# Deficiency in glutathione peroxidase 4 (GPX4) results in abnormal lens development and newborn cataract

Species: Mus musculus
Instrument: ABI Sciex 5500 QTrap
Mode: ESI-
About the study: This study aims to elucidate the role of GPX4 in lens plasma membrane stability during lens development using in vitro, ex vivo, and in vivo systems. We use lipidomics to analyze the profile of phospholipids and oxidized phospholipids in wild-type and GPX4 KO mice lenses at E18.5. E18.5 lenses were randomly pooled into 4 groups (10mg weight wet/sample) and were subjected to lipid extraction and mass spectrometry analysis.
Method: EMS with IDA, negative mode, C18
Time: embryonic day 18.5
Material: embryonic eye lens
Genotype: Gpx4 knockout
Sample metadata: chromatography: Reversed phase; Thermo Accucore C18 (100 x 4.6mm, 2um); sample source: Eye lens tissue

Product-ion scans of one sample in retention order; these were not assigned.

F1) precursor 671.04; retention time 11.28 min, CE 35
mass_to_charge=332.52, rel=33 | mass_to_charge=342.63, rel=46 | mass_to_charge=346.63, rel=36 | mass_to_charge=350.47, rel=36 | mass_to_charge=352.24, rel=54 | mass_to_charge=364.29, rel=33 | mass_to_charge=366.43, rel=49 | mass_to_charge=380.41, rel=82 | mass_to_charge=384.46, rel=48 | mass_to_charge=386.43, rel=52 | mass_to_charge=398.52, rel=52 | mass_to_charge=406.66, rel=70 | mass_to_charge=420.49, rel=48 | mass_to_charge=442.58, rel=31 | mass_to_charge=444.37, rel=48 | mass_to_charge=446.38, rel=69 | mass_to_charge=450.35, rel=40 | mass_to_charge=460.43, rel=45 | mass_to_charge=462.61, rel=42 | mass_to_charge=466.55, rel=63 | mass_to_charge=486.47, rel=97 | mass_to_charge=490.52, rel=54 | mass_to_charge=502.58, rel=66 | mass_to_charge=504.48, rel=55 | mass_to_charge=506.45, rel=40 | mass_to_charge=514.44, rel=31 | mass_to_charge=522.50, rel=100 | mass_to_charge=526.55, rel=46 | mass_to_charge=538.69, rel=42 | mass_to_charge=550.47, rel=66 | mass_to_charge=570.51, rel=45 | mass_to_charge=570.99, rel=39 | mass_to_charge=590.71, rel=66 | mass_to_charge=610.58, rel=66 | mass_to_charge=630.47, rel=49 | mass_to_charge=650.60, rel=94

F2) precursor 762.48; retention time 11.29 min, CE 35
mass_to_charge=252.46, rel=10 | mass_to_charge=254.66, rel=62 | mass_to_charge=255.52, rel=15 | mass_to_charge=282.80, rel=23 | mass_to_charge=302.64, rel=4 | mass_to_charge=310.51, rel=11 | mass_to_charge=326.59, rel=100 | mass_to_charge=328.55, rel=51 | mass_to_charge=449.85, rel=31 | mass_to_charge=451.67, rel=92 | mass_to_charge=452.88, rel=16 | mass_to_charge=474.44, rel=5 | mass_to_charge=563.26, rel=9 | mass_to_charge=702.12, rel=9 | mass_to_charge=762.13, rel=10

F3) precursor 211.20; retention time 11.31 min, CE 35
mass_to_charge=136.28, rel=100 | mass_to_charge=138.40, rel=16 | mass_to_charge=140.27, rel=12 | mass_to_charge=142.33, rel=57 | mass_to_charge=146.41, rel=37 | mass_to_charge=150.42, rel=11 | mass_to_charge=155.24, rel=15 | mass_to_charge=162.46, rel=12 | mass_to_charge=166.39, rel=51 | mass_to_charge=168.03, rel=7 | mass_to_charge=170.35, rel=35 | mass_to_charge=171.11, rel=6 | mass_to_charge=171.60, rel=9 | mass_to_charge=182.16, rel=12 | mass_to_charge=182.61, rel=14 | mass_to_charge=183.85, rel=7 | mass_to_charge=190.37, rel=58 | mass_to_charge=191.02, rel=31 | mass_to_charge=195.42, rel=11 | mass_to_charge=211.53, rel=23

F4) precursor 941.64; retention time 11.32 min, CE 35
mass_to_charge=192.39, rel=11 | mass_to_charge=226.56, rel=100 | mass_to_charge=298.50, rel=26 | mass_to_charge=346.58, rel=15 | mass_to_charge=363.40, rel=19 | mass_to_charge=414.49, rel=22 | mass_to_charge=416.30, rel=37 | mass_to_charge=418.59, rel=56 | mass_to_charge=444.58, rel=37 | mass_to_charge=445.50, rel=7 | mass_to_charge=470.43, rel=63 | mass_to_charge=477.72, rel=30 | mass_to_charge=503.64, rel=30 | mass_to_charge=521.43, rel=22 | mass_to_charge=543.26, rel=33 | mass_to_charge=544.46, rel=15 | mass_to_charge=550.86, rel=7 | mass_to_charge=554.55, rel=22 | mass_to_charge=584.68, rel=19 | mass_to_charge=588.54, rel=15 | mass_to_charge=607.74, rel=44 | mass_to_charge=639.60, rel=30 | mass_to_charge=645.69, rel=11 | mass_to_charge=677.54, rel=15 | mass_to_charge=841.77, rel=11 | mass_to_charge=895.36, rel=33 | mass_to_charge=901.86, rel=7 | mass_to_charge=941.36, rel=78

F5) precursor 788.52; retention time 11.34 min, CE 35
mass_to_charge=252.91, rel=4 | mass_to_charge=254.42, rel=8 | mass_to_charge=266.28, rel=6 | mass_to_charge=280.51, rel=87 | mass_to_charge=282.65, rel=16 | mass_to_charge=302.77, rel=13 | mass_to_charge=326.62, rel=100 | mass_to_charge=327.55, rel=4 | mass_to_charge=418.68, rel=24 | mass_to_charge=477.62, rel=61 | mass_to_charge=533.83, rel=7 | mass_to_charge=538.61, rel=4 | mass_to_charge=584.51, rel=5 | mass_to_charge=728.33, rel=10 | mass_to_charge=788.16, rel=45

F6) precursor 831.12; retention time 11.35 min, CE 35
mass_to_charge=298.54, rel=28 | mass_to_charge=318.42, rel=28 | mass_to_charge=324.48, rel=19 | mass_to_charge=360.50, rel=21 | mass_to_charge=364.32, rel=32 | mass_to_charge=394.96, rel=23 | mass_to_charge=406.77, rel=25 | mass_to_charge=436.25, rel=20 | mass_to_charge=442.42, rel=20 | mass_to_charge=456.31, rel=21 | mass_to_charge=458.41, rel=26 | mass_to_charge=466.45, rel=31 | mass_to_charge=474.35, rel=26 | mass_to_charge=476.31, rel=25 | mass_to_charge=478.38, rel=41 | mass_to_charge=486.63, rel=27 | mass_to_charge=490.67, rel=21 | mass_to_charge=502.54, rel=41 | mass_to_charge=526.56, rel=22 | mass_to_charge=544.48, rel=20 | mass_to_charge=546.59, rel=61 | mass_to_charge=562.63, rel=29 | mass_to_charge=566.57, rel=23 | mass_to_charge=582.65, rel=22 | mass_to_charge=586.62, rel=20 | mass_to_charge=602.67, rel=32 | mass_to_charge=606.68, rel=35 | mass_to_charge=630.65, rel=27 | mass_to_charge=650.59, rel=31 | mass_to_charge=666.71, rel=37 | mass_to_charge=686.76, rel=25 | mass_to_charge=750.80, rel=37 | mass_to_charge=770.51, rel=20 | mass_to_charge=790.55, rel=30 | mass_to_charge=810.81, rel=42 | mass_to_charge=830.82, rel=100

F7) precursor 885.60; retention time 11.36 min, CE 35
mass_to_charge=240.32, rel=7 | mass_to_charge=282.55, rel=100 | mass_to_charge=302.53, rel=84 | mass_to_charge=302.93, rel=30 | mass_to_charge=314.59, rel=27 | mass_to_charge=418.61, rel=36 | mass_to_charge=580.66, rel=5 | mass_to_charge=885.60, rel=16

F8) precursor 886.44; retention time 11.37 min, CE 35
mass_to_charge=152.18, rel=24 | mass_to_charge=282.59, rel=100 | mass_to_charge=283.86, rel=8 | mass_to_charge=302.75, rel=96 | mass_to_charge=303.12, rel=32 | mass_to_charge=315.46, rel=20 | mass_to_charge=418.65, rel=56 | mass_to_charge=419.35, rel=24

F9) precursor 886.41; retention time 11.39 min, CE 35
mass_to_charge=152.31, rel=7 | mass_to_charge=240.36, rel=9 | mass_to_charge=258.67, rel=18 | mass_to_charge=282.59, rel=100 | mass_to_charge=283.53, rel=30 | mass_to_charge=297.26, rel=7 | mass_to_charge=301.48, rel=27 | mass_to_charge=302.63, rel=35 | mass_to_charge=303.54, rel=49 | mass_to_charge=314.56, rel=31 | mass_to_charge=359.66, rel=6 | mass_to_charge=418.70, rel=42 | mass_to_charge=580.80, rel=26 | mass_to_charge=581.97, rel=9 | mass_to_charge=600.20, rel=12 | mass_to_charge=886.30, rel=14

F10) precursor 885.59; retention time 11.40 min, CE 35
mass_to_charge=152.17, rel=12 | mass_to_charge=222.63, rel=5 | mass_to_charge=240.56, rel=12 | mass_to_charge=282.54, rel=100 | mass_to_charge=296.57, rel=8 | mass_to_charge=302.78, rel=27 | mass_to_charge=303.65, rel=5 | mass_to_charge=306.57, rel=5 | mass_to_charge=418.78, rel=8 | mass_to_charge=580.70, rel=8 | mass_to_charge=598.91, rel=5

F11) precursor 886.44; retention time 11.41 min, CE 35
mass_to_charge=240.72, rel=34 | mass_to_charge=282.18, rel=6 | mass_to_charge=282.86, rel=34 | mass_to_charge=283.72, rel=43 | mass_to_charge=299.34, rel=11 | mass_to_charge=302.55, rel=100 | mass_to_charge=303.36, rel=60 | mass_to_charge=303.81, rel=69 | mass_to_charge=418.70, rel=100 | mass_to_charge=582.12, rel=17

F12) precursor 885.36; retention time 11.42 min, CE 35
mass_to_charge=240.48, rel=8 | mass_to_charge=282.61, rel=100 | mass_to_charge=283.30, rel=5 | mass_to_charge=300.58, rel=5 | mass_to_charge=302.53, rel=97 | mass_to_charge=303.11, rel=10 | mass_to_charge=314.28, rel=5 | mass_to_charge=418.59, rel=11 | mass_to_charge=580.49, rel=8 | mass_to_charge=598.97, rel=16 | mass_to_charge=885.21, rel=4
